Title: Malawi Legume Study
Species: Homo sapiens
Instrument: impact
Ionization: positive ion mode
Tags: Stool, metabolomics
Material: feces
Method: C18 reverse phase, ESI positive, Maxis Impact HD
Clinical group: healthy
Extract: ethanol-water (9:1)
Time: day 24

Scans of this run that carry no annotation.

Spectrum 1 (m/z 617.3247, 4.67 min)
> 180.1007; 26
> 202.0839; 56
> 243.9383; 23
> 245.9359; 32
> 246.9200; 25
> 267.9398; 16
> 287.9446; 39
> 288.9327; 28
> 289.9389; 16
> 313.1519; 64
> 315.1685; 100
> 316.1743; 22
> 325.1581; 29
> 327.1641; 20
> 331.9563; 22
> 413.9798; 17
> 475.9945; 23
> 477.9963; 26
> 540.0093; 28
> 558.0139; 29
> 615.3192; 22
> 617.3315; 92

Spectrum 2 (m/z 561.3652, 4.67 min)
> 135.0822; 6
> 142.9258; 5
> 147.1158; 5
> 175.1350; 10
> 189.0592; 5
> 198.8982; 5
> 221.1160; 6
> 229.0182; 6
> 235.9786; 10
> 337.1070; 7
> 338.1073; 7
> 339.1155; 7
> 346.1434; 7
> 365.0258; 7
> 365.1365; 8
> 406.9491; 6
> 495.2345; 8
> 512.2469; 5
> 522.3068; 6
> 543.3276; 5
> 558.2811; 6
> 561.3610; 100

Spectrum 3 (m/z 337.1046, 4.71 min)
> 120.0795; 1
> 180.1003; 15
> 181.1057; 3
> 196.0668; 1
> 206.0508; 1
> 208.0433; 1
> 224.0603; 3
> 240.0498; 1
> 242.0685; 4
> 243.0701; 1
> 261.1921; 1
> 265.9389; 1
> 303.2337; 1
> 304.1712; 1
> 305.1748; 1
> 317.1336; 1
> 318.1604; 3
> 318.6544; 1
> 319.1621; 1
> 326.1606; 1
> 326.6564; 1
> 337.1043; 100

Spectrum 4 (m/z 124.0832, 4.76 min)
> 84.9608; 2
> 95.0824; 2
> 99.9523; 2
> 112.0193; 4
> 117.9569; 4
> 124.0869; 100

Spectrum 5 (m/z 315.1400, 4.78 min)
> 105.0325; 11
> 149.0599; 100
> 150.0626; 18
> 213.1505; 2

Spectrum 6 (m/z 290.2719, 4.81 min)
> 85.0966; 4
> 86.1006; 5
> 118.0883; 4
> 133.0990; 6
> 149.0382; 4
> 202.0131; 4
> 213.0094; 6
> 218.1291; 5
> 228.2370; 6
> 232.1529; 5
> 241.0394; 4
> 242.2458; 23
> 273.0933; 4
> 273.1568; 7
> 273.1826; 6
> 276.9502; 6
> 290.2678; 100

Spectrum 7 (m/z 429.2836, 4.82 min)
> 106.0359; 13
> 132.9685; 9
> 159.0687; 10
> 164.0878; 9
> 211.1454; 7
> 233.0869; 11
> 273.1363; 7
> 324.8555; 7
> 354.0940; 8
> 360.0479; 12
> 374.3434; 7
> 377.0269; 8
> 381.4706; 8
> 387.2361; 13
> 389.0459; 8
> 389.0859; 7
> 395.0361; 8
> 404.0395; 10
> 409.1730; 8
> 413.3082; 12
> 414.3058; 9
> 429.2787; 100

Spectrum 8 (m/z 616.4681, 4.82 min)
> 117.0919; 65
> 212.9148; 40
> 245.9358; 100
> 246.9187; 53
> 247.9386; 50
> 263.9487; 30
> 267.9367; 36
> 269.9403; 62
> 285.9492; 31
> 287.9500; 66
> 290.9280; 38
> 313.1508; 41
> 331.9569; 53
> 367.2647; 35
> 371.9726; 37
> 373.9614; 33
> 393.9636; 44
> 413.9686; 36
> 511.2001; 32
> 540.0042; 77
> 600.4398; 32
> 616.4653; 42

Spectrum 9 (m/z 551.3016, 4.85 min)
> 119.0862; 11
> 135.1205; 6
> 149.0971; 5
> 173.1367; 8
> 189.1671; 12
> 191.1762; 6
> 217.1568; 12
> 219.1013; 7
> 235.1335; 5
> 235.1655; 6
> 237.1132; 6
> 247.9282; 5
> 263.1644; 8
> 318.2253; 8
> 321.0150; 7
> 384.1091; 5
> 435.3383; 6
> 436.0579; 5
> 449.0050; 6
> 453.3293; 9
> 454.3514; 6
> 551.3056; 100

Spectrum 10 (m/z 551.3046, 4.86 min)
> 83.0500; 3
> 119.0928; 5
> 121.1028; 3
> 124.0818; 3
> 135.1167; 3
> 136.1193; 3
> 148.0000; 3
> 149.0935; 7
> 155.0279; 3
> 159.1177; 3
> 161.1394; 3
> 179.0157; 3
> 189.1649; 8
> 235.1662; 6
> 243.1781; 5
> 264.1681; 5
> 317.1027; 4
> 454.3448; 6
> 469.0484; 3
> 521.3125; 3
> 548.2937; 3
> 551.3040; 100

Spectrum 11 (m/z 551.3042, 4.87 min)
> 80.9473; 3
> 118.9763; 3
> 133.0860; 3
> 139.1123; 3
> 149.0863; 3
> 149.1342; 4
> 173.1341; 3
> 211.1547; 3
> 213.1626; 4
> 237.0680; 3
> 267.0813; 3
> 273.1074; 3
> 301.1035; 3
> 307.1999; 3
> 332.9467; 4
> 356.0415; 4
> 449.0039; 3
> 486.8857; 4
> 505.2693; 6
> 507.1811; 4
> 521.2468; 4
> 551.3037; 100

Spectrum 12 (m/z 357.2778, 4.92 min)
> 82.0710; 7
> 121.0624; 6
> 135.1214; 6
> 147.1125; 6
> 159.1220; 5
> 161.1316; 5
> 163.0733; 9
> 163.1462; 8
> 195.1429; 8
> 201.1031; 6
> 203.0581; 5
> 205.0175; 6
> 215.1788; 9
> 229.1632; 10
> 243.1397; 5
> 243.2095; 6
> 261.0321; 6
> 263.2021; 8
> 341.2298; 6
> 353.0639; 5
> 355.2810; 6
> 357.2755; 100

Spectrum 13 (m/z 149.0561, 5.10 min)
> 105.0317; 100
> 105.0467; 34
> 124.0078; 18
> 130.0927; 24
> 131.0630; 23

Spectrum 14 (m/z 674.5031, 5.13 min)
> 117.0909; 40
> 118.0802; 15
> 175.0342; 13
> 175.1302; 23
> 184.0726; 19
> 233.1744; 18
> 260.0355; 14
> 291.2112; 24
> 299.2567; 17
> 325.0100; 14
> 337.0966; 33
> 349.2586; 27
> 365.1001; 23
> 365.1361; 20
> 366.8305; 14
> 441.2405; 18
> 448.9939; 14
> 533.9552; 19
> 557.4798; 14
> 578.8073; 19
> 657.4827; 29
> 674.5057; 100

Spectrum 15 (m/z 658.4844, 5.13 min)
> 87.0444; 10
> 117.0911; 100
> 118.0955; 15
> 175.1121; 14
> 175.1329; 55
> 176.1375; 11
> 203.0310; 9
> 233.1786; 33
> 251.1700; 11
> 258.9347; 11
> 291.2180; 17
> 307.0189; 12
> 311.2536; 13
> 337.1113; 16
> 349.2626; 10
> 361.1497; 10
> 363.0515; 9
> 390.1879; 11
> 415.1354; 14
> 444.2971; 9
> 505.2511; 9
> 596.9565; 10

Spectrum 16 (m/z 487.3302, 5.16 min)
> 105.0350; 7
> 119.0839; 6
> 131.0841; 7
> 145.1004; 8
> 159.1230; 7
> 162.0847; 6
> 162.1123; 7
> 185.0043; 7
> 215.0296; 10
> 225.2253; 7
> 235.1839; 9
> 243.1485; 6
> 247.1184; 7
> 280.1133; 8
> 347.1802; 8
> 356.1519; 8
> 383.2733; 7
> 418.1330; 7
> 446.2809; 7
> 470.0439; 7
> 485.2764; 8
> 487.3321; 100

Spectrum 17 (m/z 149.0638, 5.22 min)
> 93.0695; 29
> 105.0315; 100

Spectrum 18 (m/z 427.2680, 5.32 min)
> 120.0890; 6
> 155.0101; 8
> 159.1113; 6
> 161.0237; 5
> 170.1048; 6
> 178.0191; 9
> 211.2068; 5
> 216.0629; 8
> 254.2491; 10
> 255.2483; 6
> 262.0521; 6
> 285.1861; 5
> 285.2449; 100
> 286.2551; 11
> 304.0789; 6
> 315.3170; 6
> 335.3127; 5
> 377.2460; 8
> 384.0586; 7
> 393.3247; 5
> 411.3631; 8
> 427.2689; 16

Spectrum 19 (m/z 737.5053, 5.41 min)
> 117.0916; 1
> 201.1240; 1
> 231.2058; 2
> 253.1311; 1
> 273.1701; 1
> 288.3014; 1
> 317.2035; 1
> 324.0076; 2
> 333.0386; 1
> 337.1099; 2
> 383.0469; 1
> 440.1431; 2
> 441.1772; 1
> 447.2964; 1
> 553.6198; 1
> 560.8052; 1
> 574.8039; 1
> 606.0275; 1
> 660.6581; 2
> 733.5374; 2
> 735.1177; 2
> 737.5003; 100

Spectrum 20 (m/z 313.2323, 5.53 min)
> 95.0833; 3
> 97.0631; 3
> 105.0333; 15
> 137.1355; 3
> 149.0598; 100
> 150.0644; 11
> 173.0527; 2
> 181.1185; 3
> 187.0547; 2
> 187.1236; 4
> 192.9059; 3
> 201.1171; 3
> 211.0755; 3
> 246.9644; 2
> 249.2137; 3
> 280.1969; 3
> 283.7794; 3
> 293.2146; 3
> 294.2437; 3
> 301.0826; 4
> 311.1737; 4
> 313.2356; 27

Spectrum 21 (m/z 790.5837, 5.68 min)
> 151.0095; 19
> 184.0760; 31
> 198.0311; 16
> 209.0827; 23
> 221.0129; 18
> 227.1811; 21
> 228.9938; 23
> 236.0883; 19
> 252.1582; 19
> 291.2197; 21
> 313.2859; 18
> 324.2813; 20
> 383.3270; 19
> 428.8875; 18
> 453.1896; 23
> 479.2527; 20
> 563.7605; 20
> 598.0527; 23
> 695.3820; 19
> 743.8084; 18
> 774.5818; 49
> 790.5950; 100

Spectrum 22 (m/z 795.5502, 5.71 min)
> 119.0205; 8
> 128.9813; 8
> 174.8167; 7
> 184.0311; 7
> 195.0917; 8
> 198.9503; 7
> 198.9758; 7
> 225.1264; 7
> 262.0196; 6
> 265.9281; 8
> 281.1538; 9
> 295.0308; 7
> 318.9008; 11
> 391.1749; 9
> 424.0229; 6
> 494.9720; 8
> 538.5218; 10
> 701.5001; 8
> 742.4295; 8
> 780.8347; 8
> 793.5101; 7
> 795.5411; 100

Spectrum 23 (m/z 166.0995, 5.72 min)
> 82.0655; 5
> 84.9593; 15
> 85.0362; 7
> 124.0862; 56
> 143.9943; 8
> 148.0845; 18
> 149.0659; 4
> 150.0415; 11
> 151.8834; 4
> 162.0163; 7
> 166.0970; 100

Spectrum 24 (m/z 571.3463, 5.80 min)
> 124.0531; 9
> 124.0762; 17
> 142.0847; 42
> 142.9370; 17
> 144.9368; 9
> 160.0983; 16
> 160.9456; 8
> 255.1203; 8
> 263.8163; 8
> 313.2752; 100
> 314.2716; 14
> 334.2075; 9
> 368.3450; 10
> 371.1824; 10
> 514.2462; 8
> 527.2808; 10
> 534.3165; 17
> 545.2545; 8
> 545.3506; 8
> 552.3223; 30
> 553.3258; 21
> 568.3221; 15

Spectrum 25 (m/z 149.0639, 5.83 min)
> 105.0334; 100
> 106.0370; 29
> 109.8542; 48
> 131.0292; 30

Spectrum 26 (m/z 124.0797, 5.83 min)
> 83.0593; 100
> 84.9587; 67
> 106.0750; 83
> 112.0401; 47

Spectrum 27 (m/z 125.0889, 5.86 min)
> 83.0607; 52
> 84.9585; 100
> 102.9708; 65
> 107.0490; 59
> 116.9702; 54

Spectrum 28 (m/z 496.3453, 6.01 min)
> 86.0940; 6
> 113.1286; 6
> 125.0035; 7
> 134.0430; 7
> 135.0777; 6
> 146.9844; 8
> 154.9433; 6
> 164.9262; 6
> 167.9812; 13
> 184.0742; 100
> 185.9692; 8
> 191.1056; 7
> 251.1705; 6
> 283.9416; 6
> 313.2114; 6
> 313.2748; 18
> 365.1958; 7
> 436.9977; 6
> 437.2003; 20
> 449.2189; 8
> 493.2574; 6
> 496.3404; 65

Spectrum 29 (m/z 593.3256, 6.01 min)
> 149.0087; 9
> 162.9862; 8
> 180.1024; 78
> 181.0913; 10
> 213.1066; 12
> 239.1208; 10
> 248.0907; 8
> 269.1295; 9
> 273.1572; 13
> 296.1584; 12
> 299.1381; 62
> 300.9104; 9
> 301.1567; 100
> 302.1606; 21
> 303.1432; 9
> 303.1707; 14
> 305.1862; 12
> 344.1684; 22
> 345.1888; 22
> 417.1331; 9
> 469.2681; 17
> 498.2538; 12

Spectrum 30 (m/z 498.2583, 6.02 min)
> 86.0795; 5
> 125.0000; 15
> 184.0728; 100
> 203.1052; 5
> 205.9976; 7
> 207.1187; 6
> 215.0202; 5
> 255.9555; 5
> 280.1964; 5
> 365.2411; 6
> 368.2508; 5
> 431.7530; 5
> 436.9496; 5
> 437.2107; 13
> 438.2072; 10
> 481.3047; 5
> 483.2696; 5
> 495.3373; 5
> 496.2546; 5
> 496.3075; 14
> 496.3501; 33
> 498.2587; 51

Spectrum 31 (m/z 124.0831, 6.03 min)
> 123.0551; 3
> 123.0884; 11
> 124.0377; 8
> 124.0860; 100

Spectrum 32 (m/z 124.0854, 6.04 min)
> 81.0628; 4
> 113.9671; 3
> 124.0865; 100

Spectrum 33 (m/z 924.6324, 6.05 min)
> 235.1683; 5
> 259.1062; 5
> 282.2831; 8
> 301.0380; 5
> 313.2726; 48
> 314.2793; 6
> 342.0908; 5
> 393.2385; 9
> 433.2224; 5
> 436.2936; 11
> 454.1933; 5
> 454.2935; 100
> 455.2460; 5
> 455.2971; 24
> 476.2768; 6
> 477.2677; 5
> 529.1663; 5
> 580.1818; 5
> 650.2928; 5
> 749.4504; 5
> 841.4392; 5
> 922.0076; 9

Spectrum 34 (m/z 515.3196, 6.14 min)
> 86.0985; 8
> 104.1084; 20
> 142.9486; 6
> 162.1143; 6
> 240.0276; 8
> 301.0002; 5
> 313.2845; 7
> 337.1112; 6
> 342.3090; 5
> 355.2032; 5
> 417.2613; 5
> 431.2243; 7
> 435.2577; 5
> 451.2776; 9
> 459.2467; 37
> 460.2593; 8
> 470.1402; 6
> 475.2865; 5
> 512.3096; 7
> 513.2526; 6
> 513.3860; 7
> 515.3199; 100

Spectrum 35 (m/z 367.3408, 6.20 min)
> 80.9453; 5
> 95.0861; 7
> 121.1009; 3
> 132.0122; 5
> 145.1063; 6
> 163.1405; 4
> 169.0855; 7
> 174.0112; 4
> 220.0519; 3
> 243.2132; 5
> 245.2256; 3
> 263.2365; 4
> 301.0072; 7
> 301.1692; 5
> 306.1483; 5
> 321.9252; 5
> 321.9534; 4
> 323.1328; 4
> 352.9434; 4
> 365.0891; 5
> 365.1366; 100
> 365.2683; 4

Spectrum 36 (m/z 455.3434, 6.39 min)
> 103.0773; 7
> 180.1003; 5
> 184.0682; 9
> 190.1577; 5
> 203.1773; 7
> 208.9458; 5
> 216.0585; 6
> 222.9054; 6
> 247.1745; 9
> 251.0741; 6
> 257.2525; 14
> 282.2823; 17
> 285.2472; 12
> 313.2743; 100
> 314.2789; 31
> 385.2534; 7
> 393.2363; 17
> 432.8270; 7
> 436.2805; 13
> 453.1617; 7
> 453.3671; 6
> 455.3381; 77

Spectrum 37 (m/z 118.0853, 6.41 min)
> 117.9122; 3
> 118.0859; 100
> 118.1233; 15
> 118.2333; 3

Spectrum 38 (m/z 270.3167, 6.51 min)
> 83.0846; 14
> 85.1005; 6
> 139.0490; 7
> 140.9568; 11
> 148.0637; 8
> 149.0740; 6
> 160.0844; 6
> 178.0137; 6
> 200.0895; 9
> 203.0077; 5
> 204.0109; 7
> 208.9700; 10
> 217.1924; 6
> 218.1974; 7
> 230.1356; 9
> 234.9618; 5
> 237.2240; 6
> 244.1193; 9
> 270.3188; 100

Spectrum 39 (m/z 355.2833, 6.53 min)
> 83.0866; 6
> 113.0263; 4
> 113.0608; 5
> 127.0932; 4
> 137.0943; 8
> 139.0759; 6
> 172.0391; 7
> 184.0745; 6
> 201.1335; 7
> 205.1582; 5
> 212.2093; 4
> 220.9235; 5
> 228.0988; 4
> 242.9444; 8
> 289.2137; 7
> 313.1714; 5
> 331.3036; 5
> 345.8975; 8
> 353.3474; 8
> 355.2823; 100

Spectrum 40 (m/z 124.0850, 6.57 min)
> 81.0519; 2
> 83.0596; 15
> 84.0426; 4
> 84.0567; 4
> 124.0868; 100

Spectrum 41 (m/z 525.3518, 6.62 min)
> 99.0819; 10
> 164.1088; 8
> 184.0834; 17
> 185.0769; 8
> 186.1295; 19
> 204.1372; 8
> 209.0916; 13
> 211.0743; 10
> 215.0028; 11
> 220.9338; 10
> 310.1057; 10
> 326.2624; 8
> 337.1092; 11
> 361.6786; 12
> 429.1195; 10
> 458.1390; 9
> 479.3546; 10
> 508.8360; 11
> 509.4232; 13
> 522.3585; 21
> 523.3524; 11
> 525.3587; 100

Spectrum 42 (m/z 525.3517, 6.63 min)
> 104.1076; 20
> 117.0946; 10
> 124.0414; 8
> 164.0887; 8
> 184.0817; 9
> 205.0823; 9
> 291.2149; 11
> 314.1986; 8
> 339.2859; 11
> 348.7474; 8
> 377.2704; 8
> 378.2884; 13
> 422.3637; 9
> 431.9422; 12
> 448.2567; 11
> 491.0308; 8
> 507.5004; 11
> 509.4311; 10
> 522.3676; 27
> 523.3314; 8
> 523.7626; 8
> 525.3559; 100

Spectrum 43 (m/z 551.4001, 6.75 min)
> 84.0776; 6
> 118.0720; 6
> 149.0134; 10
> 150.0090; 5
> 169.0301; 5
> 184.0815; 5
> 206.1276; 23
> 215.1123; 5
> 237.1182; 6
> 243.1434; 11
> 258.0981; 5
> 278.9153; 6
> 337.2077; 27
> 338.2147; 5
> 369.3529; 6
> 374.2613; 100
> 374.7642; 79
> 375.2351; 9
> 375.2654; 12
> 375.7545; 10
> 380.1717; 6
> 548.8416; 7

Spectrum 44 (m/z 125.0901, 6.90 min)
> 83.0268; 14
> 83.0616; 18
> 83.0783; 10
> 84.0427; 14
> 102.9704; 19
> 107.0582; 12
> 125.0861; 100

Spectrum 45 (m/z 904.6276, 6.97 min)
> 87.0431; 50
> 89.0503; 11
> 133.0862; 16
> 241.1189; 15
> 353.2678; 20
> 377.9413; 15
> 425.2141; 11
> 439.1969; 14
> 501.8494; 15
> 519.2590; 11
> 525.9299; 12
> 559.9357; 14
> 566.2620; 12
> 575.4155; 21
> 633.3942; 12
> 647.4592; 13
> 648.0664; 14
> 702.9937; 11
> 759.0464; 18
> 864.5599; 12
> 865.5936; 12
> 904.6339; 100

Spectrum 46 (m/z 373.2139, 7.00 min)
> 97.0978; 7
> 106.0471; 7
> 123.0356; 7
> 131.0703; 7
> 132.0956; 7
> 135.0790; 6
> 136.1233; 8
> 147.8598; 9
> 159.1177; 6
> 191.0249; 7
> 217.1628; 6
> 218.1479; 7
> 225.0933; 7
> 244.0437; 8
> 246.1966; 9
> 246.2397; 6
> 263.0813; 6
> 327.1201; 5
> 341.2437; 9
> 355.1801; 7
> 373.2152; 100

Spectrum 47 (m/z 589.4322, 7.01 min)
> 126.0263; 6
> 169.0347; 6
> 197.0394; 8
> 197.1129; 6
> 212.9166; 6
> 228.1841; 7
> 257.0989; 7
> 267.1502; 8
> 303.1678; 6
> 337.1132; 7
> 340.2502; 6
> 354.2662; 7
> 355.1139; 7
> 362.9576; 6
> 371.2585; 6
> 404.2073; 8
> 428.1345; 7
> 438.2151; 6
> 438.3630; 8
> 519.2742; 9
> 587.2753; 7
> 589.4297; 100

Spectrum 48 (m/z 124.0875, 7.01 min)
> 83.0606; 2
> 124.0876; 100

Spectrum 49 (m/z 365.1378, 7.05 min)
> 176.9836; 3
> 187.0909; 2
> 187.1468; 2
> 198.0868; 2
> 243.1055; 3
> 276.9480; 3
> 284.1270; 3
> 317.2019; 2
> 329.1869; 2
> 329.3024; 2
> 347.0195; 3
> 347.3111; 11
> 363.2665; 6
> 363.2983; 7
> 365.1384; 100

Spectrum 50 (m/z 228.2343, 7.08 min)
> 82.0661; 2
> 90.9773; 3
> 93.0676; 4
> 96.0164; 4
> 98.0985; 2
> 111.1160; 2
> 119.9768; 2
> 135.9715; 2
> 158.9631; 2
> 159.0888; 2
> 182.9723; 3
> 188.1068; 2
> 193.1599; 2
> 228.2349; 100

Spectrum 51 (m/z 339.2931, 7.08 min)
> 83.0854; 2
> 337.1068; 100
> 339.2941; 18

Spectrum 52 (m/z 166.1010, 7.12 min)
> 108.0449; 7
> 123.0955; 6
> 124.0872; 100
> 125.0609; 3
> 143.9972; 5
> 149.0285; 4
> 149.0853; 10
> 166.0993; 92

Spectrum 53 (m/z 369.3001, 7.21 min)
> 85.0305; 10
> 86.0946; 7
> 104.0725; 12
> 123.0419; 6
> 147.1198; 8
> 162.1257; 5
> 171.1262; 6
> 189.1638; 5
> 190.0532; 6
> 193.1915; 6
> 253.2465; 5
> 277.1013; 5
> 324.3416; 5
> 348.9879; 5
> 349.1680; 6
> 351.1790; 5
> 353.2037; 5
> 367.1448; 10
> 367.1750; 5
> 367.2552; 6
> 367.2984; 4
> 369.2978; 100

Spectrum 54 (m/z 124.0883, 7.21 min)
> 74.9398; 1
> 83.0615; 2
> 124.0872; 100

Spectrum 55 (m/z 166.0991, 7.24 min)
> 80.9476; 4
> 83.0615; 6
> 84.0488; 6
> 107.0629; 4
> 124.0869; 100
> 125.0741; 10
> 125.9895; 3
> 126.0776; 5
> 137.0950; 5
> 148.0393; 9
> 149.0697; 9
> 149.0917; 4
> 151.0119; 5
> 166.0996; 86

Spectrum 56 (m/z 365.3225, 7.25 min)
> 93.0739; 12
> 99.1171; 10
> 104.0739; 15
> 113.0755; 10
> 123.0904; 11
> 135.0549; 10
> 152.0924; 15
> 157.0669; 10
> 158.1270; 11
> 160.0934; 10
> 163.0782; 12
> 163.1512; 10
> 169.1017; 17
> 183.0620; 12
> 226.9472; 16
> 241.2742; 11
> 271.1236; 11
> 332.2840; 12
> 336.3066; 12
> 347.2794; 10
> 347.3098; 16
> 365.3239; 100

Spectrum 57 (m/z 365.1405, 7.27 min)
> 81.0691; 2
> 90.9774; 2
> 121.0763; 2
> 168.0651; 3
> 169.1007; 2
> 177.1087; 2
> 179.1204; 2
> 200.8648; 2
> 207.0989; 2
> 221.0675; 2
> 225.0359; 2
> 254.2525; 2
> 283.1433; 2
> 301.1747; 2
> 334.3062; 2
> 335.2788; 2
> 337.2044; 2
> 346.0196; 2
> 347.2996; 2
> 363.1818; 2
> 363.2224; 3
> 365.1425; 100

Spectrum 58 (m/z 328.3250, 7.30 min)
> 81.0724; 3
> 85.1045; 3
> 95.0183; 3
> 109.0966; 3
> 121.1000; 3
> 124.0882; 4
> 167.9957; 3
> 181.0297; 4
> 182.9804; 3
> 238.1458; 3
> 262.2253; 4
> 267.2697; 4
> 269.1466; 5
> 280.2404; 3
> 281.9595; 4
> 283.1811; 4
> 310.3264; 3
> 311.2512; 5
> 311.2966; 11
> 312.3023; 8
> 313.0285; 3
> 328.3246; 100

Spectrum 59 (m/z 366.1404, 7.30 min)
> 87.9762; 11
> 148.0912; 15
> 169.0979; 14
> 189.1352; 15
> 197.0683; 20
> 240.9441; 10
> 243.1080; 12
> 277.0929; 12
> 278.1652; 10
> 304.2439; 12
> 309.1735; 15
> 330.3087; 12
> 335.3167; 12
> 347.3138; 18
> 350.0232; 11
> 363.2559; 11
> 364.3045; 17
> 366.1389; 100

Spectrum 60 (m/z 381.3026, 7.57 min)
> 75.0259; 2
> 130.9778; 3
> 149.1343; 2
> 171.0309; 5
> 174.9976; 5
> 179.1035; 3
> 185.0104; 4
> 187.0110; 2
> 191.0613; 2
> 199.0025; 3
> 219.0352; 2
> 264.1253; 2
> 287.9234; 3
> 338.3431; 3
> 339.1927; 4
> 357.1953; 2
> 359.1910; 5
> 359.2174; 3
> 361.3318; 2
> 364.7318; 2
> 379.3288; 11
> 381.3027; 100
